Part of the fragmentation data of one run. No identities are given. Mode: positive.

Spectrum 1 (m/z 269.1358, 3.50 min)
strong (>30%): 251.088 243.069 197.117 190.066 109.097 86.094

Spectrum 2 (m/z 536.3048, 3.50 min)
strong (>30%): 349.105 327.208 326.208 229.160 212.134 86.057
medium (5-30%): 533.258 503.308 401.180 263.129

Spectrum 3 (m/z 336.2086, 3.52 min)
strong (>30%): 171.147 132.102 120.080 86.096
medium (5-30%): 296.192 245.126 217.134 199.142 195.112 167.116

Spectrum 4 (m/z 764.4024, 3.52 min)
strong (>30%): 244.129 230.110
medium (5-30%): 656.318 365.220 337.217 246.125 245.129 235.145 183.147 147.075

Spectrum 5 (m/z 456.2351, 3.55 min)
strong (>30%): 263.139 235.142 136.074
medium (5-30%): 439.204 383.219 292.125 264.143 236.144 229.155 195.079

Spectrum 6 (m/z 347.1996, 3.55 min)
strong (>30%): 199.144 171.149
medium (5-30%): 283.085 238.121 235.097 217.092 210.062 196.114 172.148 94.060

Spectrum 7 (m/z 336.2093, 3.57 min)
strong (>30%): 199.145 197.129 195.107 171.148 132.100 121.079 120.078
medium (5-30%): 167.125 134.108 93.070

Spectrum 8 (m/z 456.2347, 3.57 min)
strong (>30%): 263.138 236.146 235.143 136.076
medium (5-30%): 439.187 393.198 292.135 183.163 121.081 101.072

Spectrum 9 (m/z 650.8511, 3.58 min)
strong (>30%): 230.112
medium (5-30%): 594.324 463.256 365.215 337.222 300.190 231.112 213.085 201.121 173.127

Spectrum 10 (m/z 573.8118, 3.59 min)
strong (>30%): 474.755 229.153 200.144 199.145 171.146
medium (5-30%): 245.131 234.172 197.084 162.089 118.084

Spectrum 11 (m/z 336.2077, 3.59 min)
strong (>30%): 296.210 261.142 245.127 200.152 199.145 173.104 171.172 171.142 132.099 120.081

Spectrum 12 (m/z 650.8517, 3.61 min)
strong (>30%): 594.317 230.113
medium (5-30%): 610.348 464.257 302.140 300.184 276.976 231.114 217.135 173.125

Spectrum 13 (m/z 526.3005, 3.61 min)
strong (>30%): 526.305 255.149
medium (5-30%): 395.225 312.168 285.180 229.152 227.153 203.027 181.095 129.055

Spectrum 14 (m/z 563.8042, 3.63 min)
strong (>30%): 344.182 245.121 244.128 230.108 229.152 183.152
medium (5-30%): 262.179 261.152 231.123 230.145

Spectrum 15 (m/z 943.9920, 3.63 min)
strong (>30%): 943.995
medium (5-30%): 689.730 684.331 674.330 636.306 605.300 362.136 344.169 288.162 287.989

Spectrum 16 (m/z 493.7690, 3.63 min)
strong (>30%): 453.978 337.216 116.073
medium (5-30%): 417.220 387.219 378.156 263.133 229.160 217.130 173.087

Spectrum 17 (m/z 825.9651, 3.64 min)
strong (>30%): 825.968
medium (5-30%): 822.004 697.398 436.956 263.150 261.120 245.902 245.124 205.099 154.080

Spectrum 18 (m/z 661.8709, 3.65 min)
strong (>30%): 245.113
medium (5-30%): 496.303 397.244 373.168 298.175 296.201 246.113 244.130 199.107 197.120

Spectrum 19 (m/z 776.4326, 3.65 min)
strong (>30%): 725.415 486.273 245.115 244.114
medium (5-30%): 672.017 579.754 555.336 342.174 195.073 150.086

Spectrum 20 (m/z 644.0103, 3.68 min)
strong (>30%): 644.017
medium (5-30%): 474.269 318.689 302.123 243.010 215.136 200.098 167.050 125.061 116.069

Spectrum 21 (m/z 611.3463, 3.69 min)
strong (>30%): 245.111 174.059
medium (5-30%): 546.287 432.231 424.176 395.261 259.157 253.148 252.208 226.124

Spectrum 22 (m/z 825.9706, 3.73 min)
strong (>30%): 825.970
medium (5-30%): 791.339 649.348 413.236 357.898 333.189 245.887 211.142 193.083 183.139

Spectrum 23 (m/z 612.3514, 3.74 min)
strong (>30%): 344.185 298.213 199.142
medium (5-30%): 583.326 455.261 345.189 342.183 326.161 245.126 227.105

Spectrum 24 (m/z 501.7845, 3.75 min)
strong (>30%): 383.227 376.224 229.153
medium (5-30%): 384.242 383.182 371.205 245.125 213.153 185.163 137.075

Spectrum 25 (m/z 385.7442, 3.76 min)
strong (>30%): 342.177 199.146 171.149 167.118 132.101 120.081
medium (5-30%): 279.171 220.148 195.114 121.069

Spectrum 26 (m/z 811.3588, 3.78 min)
strong (>30%): 811.355 360.195
medium (5-30%): 607.326 361.194 278.159 264.143 215.139 185.149 166.125 138.062

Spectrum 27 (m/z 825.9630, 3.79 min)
strong (>30%): 825.965 726.421 725.417 344.179
medium (5-30%): 708.409 707.399 583.311 230.113 227.108 199.107

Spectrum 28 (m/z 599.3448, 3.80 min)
strong (>30%): 473.280
medium (5-30%): 572.342 496.312 474.273 455.253 331.161 298.181 296.192 230.110 197.125

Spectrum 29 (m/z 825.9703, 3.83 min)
strong (>30%): 825.969
medium (5-30%): 726.407 581.926 469.920 360.190 317.156 275.913 264.885 245.899 245.118

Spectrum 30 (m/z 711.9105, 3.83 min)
strong (>30%): 344.179
medium (5-30%): 583.320 496.314 454.239 397.232 345.186 277.104 268.147 242.145 199.105

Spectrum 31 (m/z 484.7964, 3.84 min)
strong (>30%): 473.270 468.322 376.219 342.176 279.174 199.108 197.125 132.102
medium (5-30%): 296.196 116.074

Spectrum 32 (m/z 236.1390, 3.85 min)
strong (>30%): 236.143
medium (5-30%): 218.139 191.115 171.946 165.057 160.997 123.116

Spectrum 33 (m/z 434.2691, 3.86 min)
strong (>30%): 396.264 395.270 296.194 197.129 170.137 169.133 132.101 86.096
medium (5-30%): 367.275 342.176

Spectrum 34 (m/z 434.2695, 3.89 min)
strong (>30%): 396.266 395.267 297.202 296.205 197.127 169.130 132.099
medium (5-30%): 393.255 296.163 99.041

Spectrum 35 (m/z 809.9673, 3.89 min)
strong (>30%): 360.194
medium (5-30%): 636.355 426.191 361.189 264.141 263.138 246.113 200.140 198.126 197.129

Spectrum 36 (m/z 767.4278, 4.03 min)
strong (>30%): 608.355 607.339 583.332 508.275 409.210 381.214 344.185
medium (5-30%): 229.127 227.102 169.133

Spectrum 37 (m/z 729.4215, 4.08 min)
strong (>30%): 345.183 344.179
medium (5-30%): 584.326 583.320 555.323 342.176 228.134 227.098 200.137 199.105

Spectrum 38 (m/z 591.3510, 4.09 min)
strong (>30%): 278.188
medium (5-30%): 539.327 531.997 379.224 362.836 279.193 234.117 200.140 191.083 105.070

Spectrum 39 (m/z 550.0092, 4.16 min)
strong (>30%): 368.441 337.197 308.197 261.119 250.915 247.940 215.007 211.134 148.999 113.961

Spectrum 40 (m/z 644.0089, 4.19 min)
strong (>30%): 644.006
medium (5-30%): 545.303 539.010 341.241 230.097 211.184 199.124 190.084 173.081 160.108

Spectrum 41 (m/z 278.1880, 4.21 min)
strong (>30%): 251.079 234.109 233.138 219.136 209.140 206.032 204.087 191.080 155.088 105.073

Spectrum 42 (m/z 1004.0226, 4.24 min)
strong (>30%): 945.002 944.964 943.991
medium (5-30%): 969.231 956.507 525.252 524.741 473.275 455.980 253.076

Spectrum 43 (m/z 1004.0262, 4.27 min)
strong (>30%): 944.008
medium (5-30%): 944.984 825.205 694.253 649.043 575.043 474.301 352.065 323.076 229.151

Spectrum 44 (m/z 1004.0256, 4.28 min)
strong (>30%): 944.009
medium (5-30%): 945.004 882.023 872.840 742.773 723.464 631.345 415.249 314.178 245.100

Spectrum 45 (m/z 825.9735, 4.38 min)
strong (>30%): 825.965
medium (5-30%): 583.941 357.893 350.967 316.984 275.161 265.909 248.892 225.911 211.146

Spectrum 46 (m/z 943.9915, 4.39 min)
strong (>30%): 943.994
medium (5-30%): 912.982 804.937 522.799 458.242 402.855 346.153 344.183 265.106 250.085

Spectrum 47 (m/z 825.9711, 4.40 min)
strong (>30%): 825.967
medium (5-30%): 695.942 693.950 675.981 581.906 481.697 471.911 339.892 207.100 205.106

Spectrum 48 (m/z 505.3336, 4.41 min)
strong (>30%): 505.334
medium (5-30%): 416.893 338.122 202.882 155.107
weak (<5%): 322.969 307.249 297.071 283.077 259.256

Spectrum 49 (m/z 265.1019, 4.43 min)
strong (>30%): 265.104
medium (5-30%): 234.081 139.353

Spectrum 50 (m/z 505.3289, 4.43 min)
strong (>30%): 505.332
medium (5-30%): 440.197 332.160 268.881 233.177 230.112
weak (<5%): 503.280 306.760 263.928

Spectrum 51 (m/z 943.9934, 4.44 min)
strong (>30%): 943.983
medium (5-30%): 941.416 899.461 620.261 602.844 448.222 420.790 382.068 310.182 205.113

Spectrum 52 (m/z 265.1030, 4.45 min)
strong (>30%): 265.100
medium (5-30%): 249.202 179.110

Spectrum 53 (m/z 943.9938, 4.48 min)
strong (>30%): 943.997
medium (5-30%): 814.323 809.193 779.418 743.727 615.001 414.925 281.065 267.109 123.118

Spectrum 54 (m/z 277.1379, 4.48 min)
strong (>30%): 277.141
medium (5-30%): 275.156 230.004 80.949

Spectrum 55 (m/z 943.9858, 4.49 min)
strong (>30%): 943.993
medium (5-30%): 743.018 702.776 622.026 554.758 453.949 445.797 414.164 377.185 316.859

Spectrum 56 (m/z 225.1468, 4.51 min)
strong (>30%): 225.145
medium (5-30%): 201.967 198.087 183.983

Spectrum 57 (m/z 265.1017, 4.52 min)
strong (>30%): 265.103
medium (5-30%): 249.157 245.183 224.067 205.139 205.079
weak (<5%): 182.109

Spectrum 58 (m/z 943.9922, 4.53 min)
strong (>30%): 943.990
medium (5-30%): 941.419 904.369 820.735 719.371 604.140 599.683 402.827 329.162 159.066

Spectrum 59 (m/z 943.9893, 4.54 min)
strong (>30%): 943.987
medium (5-30%): 887.982 537.315 457.194 391.165 366.954 319.095 268.936 245.102 193.090

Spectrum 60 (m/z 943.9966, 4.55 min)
strong (>30%): 943.992 303.124
medium (5-30%): 887.623 557.230 548.705 536.716 420.925 352.125 273.102 167.055

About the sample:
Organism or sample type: Staphylococcus aureus
MS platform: maXis
Clinical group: atopic dermatitis
Extract: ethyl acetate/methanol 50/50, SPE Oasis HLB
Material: bacterial isolate extract
Study: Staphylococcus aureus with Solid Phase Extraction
